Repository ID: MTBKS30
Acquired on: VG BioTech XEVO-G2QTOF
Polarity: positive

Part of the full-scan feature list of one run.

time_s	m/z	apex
341	721.324	6.5e2
341	139.111	4.0e2
341	299.170	3.8e2
341	130.966	3.4e2
342	110.020	3.6e2
342	486.257	6.4e2
342	541.235	2.9e2
342	533.215	3.4e2
342	299.164	5.3e2
342	123.080	6.7e2
342	594.318	3.7e2
342	449.238	3.0e2
342	291.606	3.0e2
342	541.220	6.8e2
342	546.310	6.7e2
342	703.329	2.9e2
342	535.241	4.4e2
342	423.281	3.4e2
343	549.324	4.7e2
343	1006.559	3.0e2
343	170.089	5.3e2
343	721.346	3.4e2
343	317.173	3.2e2
343	546.317	2.8e2
343	535.232	4.2e2
343	442.294	2.9e2
343	548.338	5.5e2
343	467.242	4.0e2
343	541.215	5.2e2
343	721.336	3.4e2
345	139.114	3.2e2
345	153.128	3.0e2
345	441.295	6.2e2
345	451.251	4.4e2
345	520.282	4.9e2
345	169.978	4.1e2
346	128.950	3.4e2
346	485.248	3.1e2
346	130.966	3.2e2
346	170.093	2.8e2
346	567.218	5.4e2
346	125.098	4.0e2
347	139.988	2.8e2
348	169.977	4.0e2
348	186.955	3.6e2
348	110.023	2.9e2
348	112.017	6.3e2
349	130.966	3.2e2
349	110.019	3.8e2
349	153.127	3.9e2
349	139.988	3.1e2
349	171.109	2.9e2
350	723.358	4.3e2
350	441.303	3.3e2
350	319.187	3.9e2
350	723.371	3.0e2
350	319.194	3.6e2
350	549.228	3.9e2
350	550.346	3.0e2
350	723.358	5.4e2
351	171.103	5.2e2
351	623.207	4.3e2
351	724.359	2.9e2
351	171.093	3.7e2
351	570.221	5.5e2
351	1072.485	4.2e2
351	624.201	2.9e2
352	1172.441	4.5e2
352	1073.532	3.2e2
352	630.288	5.1e2
352	1090.480	5.8e2
352	171.089	4.1e2
352	514.314	3.5e2
352	623.188	6.9e2
352	1017.458	4.9e2
352	1152.478	7.4e2
352	265.157	5.8e2
352	551.215	5.6e2
352	1092.537	4.6e2
352	471.275	3.3e2
353	1134.442	6.7e2
353	1018.478	4.8e2
353	1173.480	4.6e2
353	434.242	4.5e2
353	449.234	3.5e2
353	602.249	3.3e2
353	1134.469	4.2e2
353	1055.481	4.1e2
353	301.178	6.7e2
353	416.228	2.9e2
353	624.202	2.9e2
353	1115.447	2.8e2
353	1153.458	6.2e2
353	612.287	5.3e2
353	605.178	2.9e2
353	382.146	3.8e2
353	955.515	3.6e2
353	1135.445	5.2e2
353	937.521	2.8e2
353	434.238	4.2e2
353	1055.464	3.0e2
354	735.311	6.3e2
354	1092.512	5.1e2
354	603.272	4.1e2
354	1018.455	3.2e2
354	126.099	6.8e2
354	124.084	5.6e2
354	624.196	4.0e2
354	449.236	2.9e2
354	513.193	5.4e2
354	107.086	5.1e2
354	631.290	3.8e2
354	1173.451	3.2e2
354	973.550	3.1e2
354	1017.470	5.7e2
354	171.090	4.3e2
354	1134.464	6.0e2
354	95.085	4.0e2
354	974.534	3.6e2
354	415.237	6.0e2
354	382.140	5.9e2
354	1055.497	5.0e2
354	151.075	5.2e2
355	1073.491	5.5e2
355	1036.475	5.2e2
355	301.174	4.8e2
355	1135.439	3.5e2
355	1092.500	2.8e2
355	151.077	4.1e2
355	452.253	4.9e2
355	452.246	3.9e2
355	1073.475	3.8e2
355	1152.449	6.9e2
355	1153.475	3.8e2
355	125.061	3.2e2
355	1055.506	3.1e2
355	1091.504	6.5e2
355	623.203	6.4e2
355	470.253	4.8e2
356	603.268	3.3e2
356	283.173	6.2e2
356	415.217	3.5e2
356	488.266	3.5e2
356	1073.521	4.0e2
356	1133.430	5.2e2
356	487.262	4.5e2
357	125.060	3.6e2
357	1054.496	3.4e2
357	630.291	4.2e2
357	513.193	2.8e2
357	602.258	4.1e2
358	1170.484	4.6e2
358	128.948	3.2e2
358	112.019	6.5e2
359	600.293	5.5e2
359	623.188	3.1e2
359	153.126	3.1e2
359	549.218	2.8e2
360	130.966	3.5e2
360	169.978	4.6e2
360	186.957	3.0e2
360	128.950	3.2e2
361	153.129	3.6e2
361	520.293	5.5e2
361	299.166	4.0e2
362	520.286	3.7e2
362	548.334	3.2e2
362	548.321	6.3e2
362	299.165	4.5e2
362	509.179	2.8e2
362	281.155	3.2e2
363	211.133	6.3e2
363	567.222	3.9e2
363	548.314	4.3e2
363	169.973	2.8e2
363	139.989	3.5e2
364	193.122	3.3e2
364	560.316	2.9e2
364	223.991	3.1e2
365	169.977	4.0e2
365	128.948	2.9e2
365	90.506	3.2e2
366	184.986	3.8e2
367	525.221	2.8e2
367	169.978	4.4e2
368	451.242	4.2e2
368	284.172	4.4e2
368	186.955	2.9e2
368	504.297	6.7e2
368	158.001	2.8e2
368	469.253	7.0e2
368	525.222	3.1e2
368	184.986	3.0e2
368	532.328	6.1e2
369	532.317	4.4e2
369	128.948	3.0e2
369	504.300	4.1e2
369	128.952	3.1e2
369	504.292	4.9e2
369	90.509	2.9e2
